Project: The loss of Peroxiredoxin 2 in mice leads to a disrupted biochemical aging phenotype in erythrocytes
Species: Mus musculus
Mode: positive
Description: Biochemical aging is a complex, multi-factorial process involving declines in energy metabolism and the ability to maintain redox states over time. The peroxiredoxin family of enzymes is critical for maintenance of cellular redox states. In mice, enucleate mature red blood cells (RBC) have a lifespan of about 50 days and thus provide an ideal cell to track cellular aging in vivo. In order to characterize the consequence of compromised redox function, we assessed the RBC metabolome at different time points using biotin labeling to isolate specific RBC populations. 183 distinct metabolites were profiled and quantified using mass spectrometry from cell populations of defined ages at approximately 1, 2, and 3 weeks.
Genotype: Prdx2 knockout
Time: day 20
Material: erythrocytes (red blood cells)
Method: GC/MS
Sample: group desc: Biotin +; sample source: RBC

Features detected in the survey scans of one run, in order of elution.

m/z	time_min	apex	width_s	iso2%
119.9	5.08	7.5e4	4	-
201.3	5.08	6.5e4	1	-
86.1	5.09	2.2e5	1	-
58.2	5.09	6.4e4	1	-
131.2	5.10	7.0e4	2	-
148.1	5.10	1.6e5	4	-
231.2	5.10	1.5e5	1	-
133.1	5.10	1.3e5	2	-
216.2	5.10	1.1e5	2	-
69.1	5.11	1.9e5	3	-
282.0	5.11	6.2e4	1	-
120.1	5.11	8.2e4	3	-
355.1	5.12	1.1e5	2	-
206.1	5.12	8.7e4	4	-
190.3	5.12	8.2e4	4	-
189.1	5.12	6.8e4	3	-
187.3	5.12	6.2e4	2	-
149.0	5.12	8.7e4	4	-
56.2	5.12	8.2e4	2	-
193.2	5.12	8.1e4	2	-
268.0	5.12	6.7e4	3	-
96.2	5.12	6.2e4	3	-
72.2	5.13	2.4e5	4	-
204.2	5.13	1.3e5	1	-
76.1	5.13	1.3e5	4	-
209.5	5.13	6.7e4	1	-
146.7	5.14	2.4e5	1	-
206.6	5.16	2.2e5	3	-
146.1	5.17	7.3e4	2	-
71.2	5.18	5.8e4	1	-
96.1	5.19	7.1e4	1	-
133.0	5.20	1.2e5	2	-
119.8	5.20	9.5e4	1	-
83.9	5.21	7.0e4	3	-
193.1	5.21	8.8e4	4	-
242.1	5.21	1.8e5	1	-
100.0	5.21	1.5e5	1	-
70.0	5.21	7.7e4	1	-
71.0	5.21	6.7e4	2	-
117.1	5.21	6.4e4	1	-
131.2	5.22	7.9e4	1	-
86.2	5.23	7.9e4	1	-
191.1	5.24	1.6e5	1	-
117.1	5.24	1.3e5	1	-
145.8	5.24	9.4e4	2	-
149.1	5.24	7.4e4	1	-
77.3	5.25	1.5e5	2	-
281.4	5.26	9.1e4	3	-
146.5	5.27	1.8e5	2	-
151.2	5.28	8.7e4	2	-
179.2	5.28	7.8e4	1	-
205.5	5.28	9.9e4	2	-
209.1	5.29	8.5e4	3	-
68.4	5.30	7.2e4	1	-
133.2	5.31	1.2e5	2	-
59.1	5.31	9.4e4	3	-
146.1	5.31	1.7e5	1	-
51.2	5.31	1.6e5	1	-
188.1	5.31	1.5e5	2	-
89.0	5.31	1.3e5	1	-
119.1	5.31	1.2e5	1	-
216.1	5.31	1.1e5	1	-
115.2	5.31	9.3e4	2	-
114.2	5.31	8.7e4	1	-
104.1	5.31	8.5e4	1	-
117.2	5.31	7.9e4	1	-
106.1	5.31	6.9e4	1	-
54.9	5.31	6.0e4	1	-
50.4	5.31	5.8e4	1	-
89.8	5.32	2.0e5	1	-
72.1	5.32	2.0e5	3	-
79.1	5.32	1.4e5	1	-
103.2	5.32	1.3e5	1	-
57.2	5.32	9.9e4	1	-
63.0	5.32	9.1e4	1	-
55.2	5.32	8.8e4	1	-
84.0	5.32	8.8e4	3	-
66.1	5.32	6.1e4	4	-
131.2	5.32	5.9e4	2	-
76.1	5.32	2.0e5	2	-
206.7	5.33	2.0e5	1	-
70.1	5.33	1.0e5	2	-
145.4	5.36	6.1e4	1	-
133.2	5.36	6.0e4	2	-
144.2	5.37	2.4e5	1	-
202.2	5.37	1.7e5	1	-
70.3	5.37	6.4e4	2	-
206.4	5.41	1.4e5	4	-
130.1	5.41	2.2e5	1	-
220.3	5.41	2.1e5	2	-
232.1	5.41	1.8e5	1	-
224.3	5.41	1.7e5	1	-
59.1	5.41	1.5e5	1	-
173.1	5.41	1.4e5	1	-
133.0	5.41	1.4e5	1	-
262.3	5.41	1.4e5	1	-
276.3	5.41	1.3e5	1	-
150.4	5.41	1.3e5	1	-
209.1	5.41	1.2e5	2	-
277.2	5.41	8.6e4	1	-
117.1	5.41	8.5e4	1	-
170.2	5.41	7.8e4	1	-
132.1	5.41	7.4e4	1	-
263.3	5.41	6.9e4	1	-
144.1	5.41	6.8e4	2	-
143.1	5.41	6.2e4	3	-
146.0	5.42	2.6e5	2	-
131.1	5.42	2.0e5	2	-
71.9	5.42	2.0e5	3	-
206.0	5.42	2.0e5	1	-
100.1	5.42	1.8e5	1	-
191.2	5.42	1.7e5	2	-
189.2	5.42	1.6e5	1	-
205.1	5.42	1.4e5	1	-
145.2	5.42	1.3e5	1	-
168.0	5.42	1.3e5	1	-
155.1	5.42	1.2e5	1	-
252.1	5.42	1.1e5	1	-
220.0	5.42	1.1e5	2	-
190.3	5.42	9.4e4	1	-
193.1	5.42	8.6e4	2	-
78.2	5.42	6.8e4	2	-
340.2	5.42	6.5e4	2	-
219.2	5.42	6.5e4	1	-
115.1	5.42	6.1e4	1	-
174.2	5.42	6.0e4	1	-
208.1	5.42	2.1e5	3	-
116.0	5.42	1.0e5	1	-
66.2	5.42	7.1e4	2	-
187.6	5.43	7.2e4	1	-
188.6	5.43	6.1e4	2	-
69.1	5.43	1.5e5	7	-
96.1	5.43	9.4e4	3	-
267.2	5.43	7.0e4	1	-
97.9	5.44	1.1e5	2	-
190.9	5.44	7.4e4	2	-
55.1	5.44	1.4e5	2	-
54.3	5.44	7.9e4	1	-
68.2	5.44	7.6e4	2	-
82.1	5.44	6.6e4	3	-
125.3	5.45	1.6e5	2	-
86.2	5.45	1.3e5	2	-
112.2	5.45	9.7e4	1	-
57.1	5.45	7.0e4	3	-
98.2	5.45	2.2e5	2	-
83.1	5.45	7.8e4	1	-
124.7	5.46	1.0e5	2	-
211.1	5.48	9.2e4	2	-
187.9	5.48	8.4e4	1	-
281.2	5.49	1.3e5	6	-
189.1	5.49	6.3e4	1	-
58.1	5.49	1.1e5	6	-
66.0	5.49	5.9e4	2	-
282.2	5.50	6.0e4	1	-
144.1	5.52	6.1e4	2	-
100.1	5.53	7.9e4	2	-
102.1	5.53	5.9e4	2	-
392.2	5.54	8.8e4	2	-
188.6	5.54	6.6e4	2	-
206.2	5.55	1.5e5	3	-
170.2	5.55	7.1e4	1	-
116.0	5.55	6.2e4	1	-
148.2	5.55	1.5e5	4	-
99.7	5.55	1.5e5	2	-
189.2	5.55	1.1e5	2	-
211.1	5.55	7.5e4	1	-
145.3	5.55	7.3e4	1	-
205.2	5.56	2.5e5	1	-
208.1	5.56	2.4e5	2	-
336.0	5.56	1.7e5	1	-
209.1	5.56	1.6e5	2	-
188.1	5.56	1.6e5	2	-
191.1	5.56	1.6e5	3	-
249.1	5.56	1.6e5	2	-
168.1	5.56	1.4e5	1	-
146.1	5.56	1.3e5	2	-
133.2	5.56	1.3e5	2	-
219.2	5.56	1.3e5	1	-
149.2	5.56	1.2e5	1	-
190.4	5.56	1.2e5	3	-
151.1	5.56	1.1e5	1	-
250.1	5.56	1.1e5	1	-
232.3	5.56	1.0e5	2	-
131.3	5.56	1.0e5	1	-
252.0	5.56	1.0e5	1	-
216.2	5.56	9.0e4	2	-
189.9	5.56	7.9e4	2	-
95.8	5.56	6.7e4	3	-
70.0	5.56	6.2e4	1	-
115.2	5.56	6.1e4	1	-
95.2	5.56	6.0e4	1	-
220.2	5.56	2.6e5	1	-
100.1	5.56	2.0e5	1	-
59.1	5.56	9.4e4	2	-
172.0	5.56	8.5e4	2	-
66.0	5.56	7.8e4	2	-
71.0	5.56	7.7e4	2	-
103.4	5.56	6.0e4	1	-
133.0	5.57	9.5e4	3	-
159.1	5.63	6.8e4	2	-
173.1	5.63	6.7e4	2	-
105.0	5.63	6.3e4	1	-
180.2	5.63	6.2e4	2	-
316.2	5.63	6.1e4	1	-
133.1	5.63	2.7e5	1	-
131.0	5.63	2.2e5	1	-
177.1	5.63	1.7e5	1	-
243.1	5.63	1.7e5	1	-
145.3	5.63	1.6e5	2	-
168.0	5.63	1.5e5	1	-
150.2	5.63	1.4e5	1	-
102.3	5.63	1.3e5	1	-
242.2	5.63	1.1e5	1	-
158.1	5.63	1.1e5	1	-
221.3	5.63	1.0e5	2	-
175.0	5.63	1.0e5	1	-
58.1	5.63	9.2e4	2	-
117.1	5.63	8.2e4	2	-
104.0	5.63	7.8e4	1	-
137.2	5.63	7.4e4	1	-
178.1	5.63	7.3e4	1	-
132.0	5.63	7.1e4	3	-
135.0	5.63	6.6e4	1	-
265.8	5.63	6.6e4	2	-
189.1	5.63	6.4e4	2	-
268.0	5.63	6.1e4	1	-
134.1	5.63	5.9e4	1	-
191.1	5.63	2.2e5	2	-
100.2	5.63	2.2e5	1	-
146.0	5.63	1.9e5	1	-
59.1	5.63	1.5e5	2	-
76.2	5.63	1.3e5	3	-
266.2	5.63	1.2e5	2	-
145.1	5.63	9.2e4	2	-
116.2	5.63	8.8e4	2	-
176.0	5.63	7.8e4	1	-
78.0	5.63	7.5e4	2	-
66.0	5.63	7.5e4	1	-
222.2	5.63	6.4e4	1	-
224.1	5.63	6.4e4	1	-
282.2	5.64	1.7e5	2	-
71.1	5.64	1.0e5	2	-
99.4	5.64	7.4e4	2	-
281.8	5.64	8.0e4	2	-
57.1	5.64	7.5e4	2	-
70.1	5.66	9.7e4	3	-
96.1	5.67	1.1e5	3	-
120.0	5.68	7.9e4	2	-
56.1	5.69	1.2e5	1	-
99.1	5.69	6.4e4	2	-
99.4	5.69	9.9e4	1	-
98.1	5.69	8.8e4	2	-
58.1	5.70	7.6e4	1	-
86.2	5.70	8.3e4	2	-
206.3	5.71	1.1e5	4	-
202.3	5.71	6.6e4	1	-
187.8	5.72	1.1e5	2	-
144.2	5.73	6.2e4	2	-
130.3	5.74	1.7e5	2	-
149.1	5.74	1.0e5	1	-
57.2	5.74	6.6e4	2	-
129.9	5.74	2.3e5	2	-
174.1	5.74	1.3e5	1	-
202.3	5.74	1.2e5	1	-
131.2	5.74	7.0e4	1	-
72.2	5.75	1.9e5	2	-
205.6	5.75	6.7e4	4	-
192.2	5.75	1.0e5	5	-
120.1	5.76	8.7e4	3	-
51.0	5.77	6.2e4	1	-
281.1	5.78	1.7e5	2	-
206.4	5.78	1.0e5	1	-
189.1	5.79	8.5e4	1	-
255.2	5.79	6.5e4	2	-
58.1	5.79	5.8e4	1	-
211.1	5.79	2.7e5	1	-
282.2	5.79	7.6e4	1	-
133.0	5.80	8.7e4	3	-
74.1	5.81	1.8e5	6	-
175.2	5.81	1.8e5	1	26
209.2	5.81	1.0e5	3	-
253.2	5.81	8.9e4	1	-
205.2	5.81	6.8e4	2	-
72.1	5.81	2.2e5	3	-
56.2	5.81	6.8e4	3	-
76.1	5.82	1.1e5	3	-
77.9	5.83	7.1e4	2	-
191.1	5.83	1.1e5	3	-
187.8	5.83	7.5e4	3	-
206.3	5.84	7.3e4	3	-
221.1	5.84	6.1e4	2	-
132.8	5.84	5.9e4	1	-
147.9	5.85	6.5e4	2	-
72.3	5.85	1.8e5	3	-
59.1	5.86	6.2e4	2	-
146.1	5.87	9.4e4	2	-
131.0	5.88	6.6e4	2	-
77.2	5.89	1.9e5	2	-
59.2	5.89	7.0e4	2	-
133.0	5.90	8.0e4	6	-
191.2	5.90	9.9e4	3	-
74.2	5.90	1.2e5	4	-
72.1	5.91	1.1e5	4	-
189.2	5.91	6.2e4	1	-
56.1	5.91	5.8e4	1	-
193.1	5.92	6.0e4	2	-
281.1	5.92	1.3e5	3	-
211.9	5.92	6.1e4	2	-
120.2	5.92	5.9e4	1	-
206.0	5.97	6.1e4	2	-
193.2	5.98	6.7e4	2	-
206.6	5.98	1.5e5	1	-
171.1	5.99	2.0e5	1	-
74.1	5.99	1.6e5	2	-
98.7	5.99	1.2e5	1	-
190.1	5.99	1.0e5	2	-
145.7	5.99	1.0e5	2	-
72.0	5.99	9.5e4	3	-
131.1	5.99	8.7e4	2	-
191.1	6.00	1.0e5	2	-
66.4	6.00	9.9e4	1	-
170.4	6.00	7.4e4	2	-
173.1	6.00	6.7e4	1	-
59.0	6.00	6.9e4	2	-
130.1	6.00	1.1e5	2	-
148.0	6.00	9.0e4	2	-
66.1	6.00	8.0e4	2	-
100.0	6.00	7.6e4	4	-
78.1	6.01	6.0e4	2	-
192.2	6.04	1.9e5	2	-
179.1	6.04	1.0e5	1	-
192.9	6.04	6.4e4	3	-
163.2	6.04	6.1e4	2	-
96.1	6.04	1.1e5	1	-
135.1	6.04	8.9e4	2	-
70.0	6.04	7.6e4	1	-
188.2	6.05	1.1e5	2	-
149.2	6.05	1.1e5	1	-
281.1	6.06	1.1e5	3	-
71.9	6.07	7.8e4	2	-
146.6	6.08	1.3e5	1	-
191.1	6.09	1.3e5	1	-
170.2	6.09	7.2e4	1	-
100.1	6.13	1.9e5	2	-
128.1	6.13	1.7e5	1	-
171.2	6.13	1.3e5	2	-
76.5	6.13	9.7e4	1	-
56.1	6.13	8.1e4	3	-
144.3	6.13	6.5e4	1	-
127.3	6.14	6.0e4	2	-
208.9	6.14	1.2e5	2	-
120.2	6.16	6.4e4	2	-
187.5	6.18	1.2e5	3	-
308.4	6.18	9.3e4	1	-
129.8	6.18	2.1e5	1	-
176.0	6.18	1.6e5	2	-
288.1	6.18	1.5e5	1	-
163.8	6.18	1.4e5	2	-
309.3	6.18	9.8e4	2	-
305.5	6.18	7.6e4	1	-
201.5	6.18	7.6e4	2	-
219.2	6.18	7.1e4	2	-
236.9	6.18	6.0e4	2	-
85.1	6.19	2.7e5	1	-
180.0	6.19	2.6e5	1	-
280.3	6.19	2.5e5	1	-
310.1	6.19	2.5e5	1	-
122.1	6.19	2.5e5	1	-
150.0	6.19	2.5e5	1	-
166.1	6.19	2.3e5	1	-
102.1	6.19	2.3e5	2	-
203.4	6.19	2.3e5	1	-
129.3	6.19	2.0e5	2	-
56.1	6.19	2.0e5	2	-
318.1	6.19	2.0e5	1	-
161.0	6.19	2.0e5	2	-
289.2	6.19	2.0e5	1	-
66.1	6.19	1.9e5	1	-
287.0	6.19	1.9e5	1	-
113.0	6.19	1.9e5	2	-
239.1	6.19	1.8e5	1	20
164.2	6.19	1.8e5	2	-
101.2	6.19	1.8e5	1	-
175.0	6.19	1.5e5	2	-
88.2	6.19	1.4e5	1	-
254.1	6.19	1.4e5	1	-
265.4	6.19	1.3e5	1	-
51.1	6.19	1.3e5	2	-
84.1	6.19	1.3e5	2	-
186.9	6.19	1.3e5	1	-
175.5	6.19	1.2e5	1	-
304.5	6.19	1.1e5	1	-
307.8	6.19	1.1e5	2	-
96.1	6.19	9.8e4	1	-
202.0	6.19	9.5e4	2	-
86.2	6.19	9.1e4	2	-
108.9	6.19	8.2e4	2	-
252.1	6.19	8.0e4	1	-
307.0	6.19	7.1e4	1	-
127.0	6.19	6.7e4	1	-
